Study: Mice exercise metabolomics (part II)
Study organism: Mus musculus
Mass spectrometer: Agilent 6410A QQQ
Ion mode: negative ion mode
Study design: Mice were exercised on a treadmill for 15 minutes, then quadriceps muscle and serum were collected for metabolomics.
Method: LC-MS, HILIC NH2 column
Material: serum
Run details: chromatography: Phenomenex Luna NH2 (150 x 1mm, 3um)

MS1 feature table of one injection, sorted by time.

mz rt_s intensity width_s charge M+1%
449.297 1615 1.3e3 22 - -
134.901 1615 1.2e3 14 - -
505.280 1615 1.2e3 26 - -
504.290 1615 8.4e2 17 - -
515.290 1616 1.4e3 24 1 41
208.080 1616 1.3e3 9 - -
174.067 1616 1.3e3 26 - -
459.316 1616 9.0e2 12 - -
394.983 1616 8.4e2 22 - -
499.290 1616 7.7e2 15 - -
491.280 1616 6.7e2 13 - -
479.267 1616 6.7e2 30 - -
199.182 1617 1.6e3 7 - -
380.984 1617 1.5e3 4 - -
501.273 1617 1.5e3 22 - -
430.982 1617 1.4e3 7 - -
477.276 1617 1.2e3 18 - -
444.981 1617 1.2e3 9 - -
513.301 1617 9.7e2 45 - -
289.109 1617 7.2e2 9 - -
174.967 1618 2.0e3 5 - -
261.067 1618 1.7e3 11 - -
314.915 1618 1.7e3 6 - -
494.978 1618 1.5e3 11 - -
366.898 1618 1.4e3 6 - -
470.261 1618 1.3e3 35 - -
663.366 1618 8.4e2 11 - -
274.892 1618 7.2e2 5 - -
609.354 1618 7.1e2 23 - -
274.064 1618 7.1e2 13 - -
502.264 1618 7.0e2 15 - -
316.073 1618 6.9e2 11 - -
287.922 1619 2.2e3 6 - -
176.053 1619 2.0e3 34 - -
544.972 1619 1.5e3 6 - -
299.830 1619 1.3e3 6 - -
196.915 1619 1.3e3 5 - -
236.186 1619 1.1e3 7 - -
661.375 1619 1.1e3 47 - -
280.993 1619 1.0e3 16 - -
581.372 1619 1.0e3 22 - -
329.935 1619 7.5e2 7 - -
607.387 1619 7.4e2 21 - -
480.978 1619 6.7e2 12 - -
644.964 1620 1.4e3 10 - -
594.969 1620 1.3e3 11 - -
268.911 1620 1.1e3 6 - -
475.308 1620 7.2e2 4 - -
119.036 1621 2.1e3 6 - -
297.828 1621 1.7e3 36 - -
311.920 1621 9.6e2 6 - -
116.969 1621 8.8e2 19 - -
463.279 1621 8.7e2 35 - -
694.964 1621 8.6e2 8 - -
473.287 1621 7.0e2 10 - -
156.953 1622 1.1e3 7 - -
529.296 1622 1.1e3 48 - -
444.246 1622 1.1e3 34 - -
327.025 1622 7.5e2 18 - -
271.164 1623 1.4e3 28 - -
335.905 1623 1.1e3 8 - -
248.049 1623 1.0e3 23 - -
439.118 1623 8.9e2 13 - -
335.804 1623 7.7e2 9 - -
407.279 1623 7.0e2 12 - -
446.239 1623 7.0e2 8 - -
299.825 1624 1.3e3 34 - -
221.846 1624 1.1e3 8 - -
241.221 1624 1.1e3 17 - -
160.846 1624 1.0e3 36 - -
293.185 1624 9.6e2 9 - -
499.280 1624 7.8e2 7 - -
370.873 1624 7.4e2 7 - -
442.870 1624 6.6e2 14 - -
310.907 1625 2.1e3 36 - -
261.062 1625 2.0e3 13 - -
635.361 1625 1.4e3 42 - -
289.913 1625 1.2e3 13 - -
637.353 1625 8.8e2 38 - -
199.810 1625 8.3e2 11 - -
255.826 1626 2.0e3 21 - -
477.273 1626 1.2e3 7 - -
337.905 1626 1.1e3 10 - -
162.843 1626 1.1e3 8 - -
274.057 1626 8.5e2 6 - -
293.180 1626 7.7e2 24 - -
390.259 1626 6.6e2 7 - -
257.930 1627 1.3e3 31 - -
211.936 1627 9.9e2 5 - -
486.261 1627 8.0e2 23 - -
517.276 1627 7.6e2 5 - -
271.089 1627 7.4e2 7 - -
607.382 1627 6.7e2 28 - -
174.959 1628 2.0e3 8 - -
234.005 1628 8.3e2 18 - -
581.363 1628 7.1e2 8 - -
285.108 1629 1.3e3 20 - -
174.067 1629 1.1e3 10 - -
332.923 1629 1.1e3 18 - -
380.979 1629 8.1e2 11 - -
345.098 1629 6.9e2 29 - -
459.308 1629 6.8e2 9 - -
257.825 1630 1.9e3 30 - -
280.992 1630 9.5e2 15 - -
275.110 1630 7.0e2 12 - -
440.874 1630 6.6e2 15 - -
197.815 1631 1.8e3 18 - -
134.901 1631 1.6e3 12 - -
339.039 1631 1.3e3 33 - -
143.113 1631 1.2e3 13 - -
289.917 1631 1.0e3 23 - -
268.162 1631 1.0e3 41 - -
416.277 1631 7.2e2 13 - -
263.058 1632 1.1e3 20 - -
162.846 1632 1.0e3 9 - -
327.020 1632 9.6e2 33 - -
195.037 1632 9.0e2 28 - -
177.045 1632 8.9e2 22 - -
337.902 1633 9.3e2 17 - -
503.277 1634 1.9e3 21 - -
193.064 1634 1.6e3 18 - -
195.816 1634 1.6e3 23 - -
366.891 1634 1.6e3 24 - -
338.899 1634 9.7e2 12 - -
212.935 1634 9.5e2 37 - -
129.096 1634 7.9e2 23 - -
185.158 1634 7.5e2 23 - -
274.061 1635 1.2e3 9 - -
230.992 1635 7.1e2 16 - -
444.250 1635 7.1e2 7 - -
209.941 1636 2.1e3 22 - -
199.177 1636 1.4e3 18 - -
259.820 1636 8.0e2 21 - -
242.182 1636 6.8e2 25 - -
192.074 1637 9.9e2 35 - -
171.144 1638 1.7e3 19 - -
260.925 1638 6.8e2 19 - -
174.960 1639 2.1e3 19 - -
330.976 1639 1.1e3 8 - -
997.019 1639 8.0e2 17 - -
377.092 1639 7.0e2 41 - -
196.909 1640 1.4e3 30 - -
59.018 1640 9.3e2 36 - -
396.867 1641 1.1e3 6 - -
199.808 1641 1.0e3 7 - -
272.887 1642 1.7e3 7 - -
155.953 1642 9.9e2 15 - -
461.285 1642 9.9e2 11 - -
880.022 1642 7.8e2 74 - -
370.871 1642 6.9e2 22 - -
968.003 1642 6.7e2 17 - -
705.993 1642 6.6e2 22 - -
261.064 1643 1.9e3 18 - -
325.026 1643 1.6e3 31 1 30
433.298 1643 1.4e3 20 - -
285.104 1644 2.0e3 32 - -
345.093 1644 8.7e2 12 - -
515.285 1644 8.3e2 20 - -
270.944 1644 7.4e2 10 - -
486.256 1644 7.0e2 11 - -
177.046 1645 1.5e3 18 - -
352.862 1645 7.8e2 14 - -
334.152 1645 7.0e2 15 - -
268.907 1646 9.6e2 11 - -
274.061 1646 8.0e2 6 - -
417.077 1646 7.1e2 13 - -
293.897 1646 6.7e2 24 - -
332.923 1647 1.1e3 9 - -
461.278 1647 7.1e2 15 - -
314.911 1648 1.5e3 31 - -
330.980 1648 1.2e3 9 - -
248.052 1648 1.0e3 11 - -
199.811 1648 9.6e2 7 - -
274.888 1648 8.4e2 14 - -
416.271 1648 6.8e2 16 - -
197.813 1649 1.7e3 15 - -
272.889 1650 1.9e3 9 - -
193.060 1650 1.3e3 18 - -
199.176 1650 1.1e3 10 - -
271.162 1650 9.4e2 6 - -
661.371 1650 6.9e2 9 - -
209.938 1651 1.9e3 7 - -
311.913 1651 1.1e3 35 - -
259.926 1651 1.0e3 10 - -
470.257 1651 7.9e2 9 - -
134.898 1652 1.8e3 19 - -
143.112 1652 1.5e3 19 - -
268.158 1653 8.0e2 7 - -
330.974 1654 1.3e3 6 - -
274.882 1654 7.5e2 7 - -
958.973 1655 1.8e3 29 - -
208.074 1655 1.7e3 7 - -
214.918 1655 1.6e3 7 - -
314.909 1655 1.6e3 7 - -
199.806 1655 9.0e2 4 - -
253.020 1655 6.7e2 9 - -
292.896 1663 2.1e3 15 - -
209.938 1663 2.0e3 59 - -
299.824 1663 9.0e2 41 - -
503.282 1663 8.4e2 4 - -
